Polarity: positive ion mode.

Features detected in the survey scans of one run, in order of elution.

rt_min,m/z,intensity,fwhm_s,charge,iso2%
5.96,1025.773,7.1e0,4,-,-
5.96,125.980,6.1e0,7,-,-
5.97,158.009,3.1e1,5,-,-
5.97,113.962,3.0e1,3,-,-
5.98,1282.066,5.7e0,7,-,-
5.99,145.947,1.2e1,6,-,-
6.01,186.962,8.8e1,5,-,-
6.01,182.991,2.8e1,5,-,-
6.02,102.026,1.1e1,6,-,-
6.02,141.007,1.1e1,7,-,-
6.04,469.126,2.3e1,3,-,-
6.05,699.213,1.0e2,6,-,-
6.07,139.024,1.1e1,6,-,-
6.08,102.510,7.4e0,5,-,-
6.09,112.033,1.5e1,5,-,-
6.09,143.047,7.8e0,2,-,-
6.11,761.186,1.3e1,4,-,-
6.12,141.965,6.1e1,15,-,-
6.12,114.978,1.1e1,7,-,-
6.13,111.518,1.0e1,4,-,-
6.14,1048.520,8.1e0,3,-,-
6.16,113.021,9.6e0,5,-,-
6.16,159.989,9.1e0,3,-,-
6.16,139.995,7.7e0,4,-,-
6.18,113.968,4.6e1,40,-,-
6.18,117.928,6.0e0,5,-,-
6.19,158.008,3.9e1,4,-,-
6.19,111.983,1.1e1,3,-,-
6.20,236.941,1.7e1,5,-,-
6.20,130.011,1.5e1,4,-,-
6.20,100.508,1.4e1,4,-,-
6.20,102.028,1.3e1,9,-,-
6.20,153.968,8.1e0,5,-,-
6.21,112.018,5.0e1,12,-,-
6.21,154.999,2.4e1,4,-,-
6.22,156.973,2.7e1,5,-,-
6.22,114.972,1.2e1,3,-,-
6.22,102.009,1.1e1,3,-,-
6.22,113.964,3.3e1,3,-,-
6.22,112.014,3.2e1,6,-,-
6.23,139.038,1.1e1,3,-,-
6.23,129.048,9.1e0,4,-,-
6.24,112.521,8.1e0,4,-,-
6.24,165.994,6.1e0,5,-,-
6.25,159.964,2.3e1,4,-,-
6.27,140.996,7.5e0,5,-,-
6.29,690.219,2.2e1,5,-,-
6.31,145.948,1.1e1,6,-,-
6.32,102.037,1.2e1,5,-,-
6.33,112.017,4.4e1,3,-,-
6.33,110.019,4.1e1,11,-,-
6.35,130.970,8.7e1,6,-,-
6.36,141.960,4.8e1,4,-,-
6.36,199.987,1.5e1,4,-,-
6.37,172.986,1.8e1,7,-,-
6.37,102.013,1.5e1,6,-,-
6.39,184.992,2.4e1,5,-,-
6.41,112.523,8.1e0,6,-,-
6.43,112.023,4.4e1,5,-,-
6.43,114.974,1.2e1,3,-,-
6.44,186.962,9.9e1,11,-,-
6.44,113.969,4.3e1,7,-,-
6.44,131.966,7.1e0,4,-,-
6.45,110.022,3.6e1,8,-,-
6.45,128.952,3.2e1,4,-,-
6.45,142.972,1.4e1,6,-,-
6.46,236.941,1.2e1,5,-,-
6.47,100.511,1.5e1,6,-,-
6.49,184.976,2.1e1,6,-,-
6.49,143.048,8.9e0,3,-,-
6.50,156.964,1.7e1,4,-,-
6.51,139.027,1.5e1,6,-,-
6.53,128.959,3.8e1,4,-,-
6.54,113.967,3.5e1,3,-,-
6.54,143.965,1.3e1,3,-,-
6.57,139.021,1.3e1,4,-,-
6.60,102.032,1.8e1,4,-,-
6.60,158.012,3.7e1,4,-,-
6.60,114.975,8.1e0,5,-,-
6.63,113.017,1.0e1,6,-,-
6.66,112.019,5.7e1,14,-,-
6.66,186.963,9.0e1,4,-,-
6.66,100.527,4.3e0,4,-,-
6.68,141.965,5.6e1,7,-,-
6.68,128.961,4.9e1,5,-,-
6.68,111.983,1.4e1,3,-,-
6.69,210.923,1.0e1,3,-,-
6.70,113.968,3.8e1,5,-,-
6.71,158.006,3.8e1,15,-,-
6.71,142.967,7.1e0,4,-,-
6.71,159.969,2.8e1,4,-,-
6.71,130.007,8.4e0,3,-,-
6.72,129.053,1.1e1,5,-,-
6.72,113.015,9.1e0,2,-,-
6.73,199.990,1.2e1,5,-,-
6.74,176.985,7.1e0,4,-,-
6.76,185.987,8.5e0,3,-,-
6.77,145.924,6.2e0,5,-,-
6.77,241.883,1.1e1,6,-,-
6.77,115.967,9.1e0,7,-,-
6.78,110.021,4.3e1,4,-,-
6.78,125.973,8.1e0,5,-,-
6.79,114.971,1.3e1,4,-,-
6.79,101.099,3.0e0,4,-,-
6.80,172.985,1.0e1,4,-,-
6.81,303.876,1.1e1,4,-,-
6.82,184.991,2.9e1,8,-,-
6.82,112.961,1.1e1,3,-,-
6.82,141.958,4.7e1,4,-,-
6.82,103.506,3.0e0,7,-,-
6.83,126.967,6.1e0,4,-,-
6.86,199.984,1.1e1,3,-,-
6.87,128.955,4.5e1,16,-,-
6.87,172.979,1.6e1,5,-,-
6.88,143.965,1.6e1,7,-,-
6.89,130.007,1.5e1,5,-,-
6.89,207.063,7.6e0,4,-,-
6.90,271.191,5.8e1,4,-,-
6.90,113.969,5.1e1,3,-,-
6.90,110.021,4.4e1,11,-,-
6.90,208.946,1.3e1,7,-,-
6.90,1461.850,9.1e0,5,-,-
6.91,112.016,6.2e1,6,-,-
6.91,821.395,6.1e0,4,-,-
6.93,130.012,1.1e1,5,-,-
6.93,114.986,9.1e0,3,-,-
6.94,112.962,8.1e0,3,-,-
6.94,110.519,7.8e0,3,-,-
6.94,115.983,5.8e0,4,-,-
6.95,145.956,1.1e1,4,-,-
6.96,113.965,3.5e1,5,-,-
6.96,159.966,2.3e1,5,-,-
6.96,111.538,7.8e0,2,-,-
6.97,112.011,4.0e1,5,-,-
6.97,1461.479,6.1e0,4,-,-
6.98,171.996,2.8e1,3,-,-
6.98,182.987,3.3e1,7,-,-
6.98,139.981,1.1e1,4,-,-
6.98,140.002,6.9e0,4,-,-
6.99,101.041,5.1e0,6,-,-
7.01,600.303,2.3e1,5,-,-
7.02,158.003,3.9e1,9,-,-
7.03,186.961,1.0e2,5,-,-
7.03,128.959,4.4e1,6,-,-
7.04,114.972,1.2e1,5,-,-
7.05,171.996,3.3e1,4,-,-
7.06,184.988,3.7e1,8,-,-
7.06,113.969,3.5e1,6,-,-
7.06,143.960,1.6e1,3,-,-
7.07,143.034,1.0e1,4,-,-
7.07,100.010,7.1e0,12,-,-
7.07,102.515,5.1e0,3,-,-
7.09,186.965,9.8e1,6,-,-
7.09,271.197,8.0e1,5,-,-
7.09,149.959,1.9e1,6,-,-
7.09,143.951,1.4e1,4,-,-
7.12,102.031,2.3e1,7,-,-
7.13,110.020,4.0e1,3,-,-
7.13,159.973,2.1e1,4,-,-
7.13,102.025,2.1e1,4,-,-
7.14,169.978,1.5e1,5,-,-
7.14,113.020,1.1e1,5,-,-
7.15,114.967,8.4e0,2,-,-
7.15,112.518,1.5e1,4,-,-
7.16,111.523,2.2e1,5,-,-
7.16,125.962,4.1e0,5,-,-
7.18,117.940,1.2e1,3,-,-
7.18,101.042,5.7e0,3,-,-
7.19,159.970,2.6e1,8,-,-
7.20,102.505,6.6e0,5,-,-
7.22,676.273,7.1e0,3,-,-
7.23,113.968,4.5e1,5,-,-
7.24,171.990,2.9e1,5,-,-
7.24,173.003,7.3e0,5,-,-
7.25,155.004,2.0e1,3,-,-
7.28,112.522,1.2e1,6,-,-
7.30,110.021,4.5e1,4,-,-
7.30,111.982,1.9e1,6,-,-
7.30,137.969,6.1e0,6,-,-
7.31,143.048,7.1e0,4,-,-
7.31,112.519,1.3e1,5,-,-
7.32,113.962,3.8e1,4,-,-
7.34,113.023,1.2e1,5,-,-
7.34,117.928,4.1e0,5,-,-
7.35,158.011,3.4e1,3,-,-
7.35,172.985,1.6e1,3,-,-
7.35,140.959,7.1e0,5,-,-
7.36,141.960,6.3e1,4,-,-
7.36,109.022,7.1e0,5,-,-
7.36,137.072,4.1e0,4,-,-
7.37,112.020,6.4e1,36,-,-
7.37,100.007,7.1e0,5,-,-
7.37,128.956,4.6e1,4,-,-
7.37,171.994,2.6e1,6,-,-
7.37,258.893,1.3e1,7,-,-
7.37,119.051,3.0e0,3,-,-
7.38,143.053,1.1e1,7,-,-
7.40,396.224,6.1e0,4,-,-
7.42,186.962,9.9e1,7,-,-
7.42,140.997,1.2e1,8,-,-
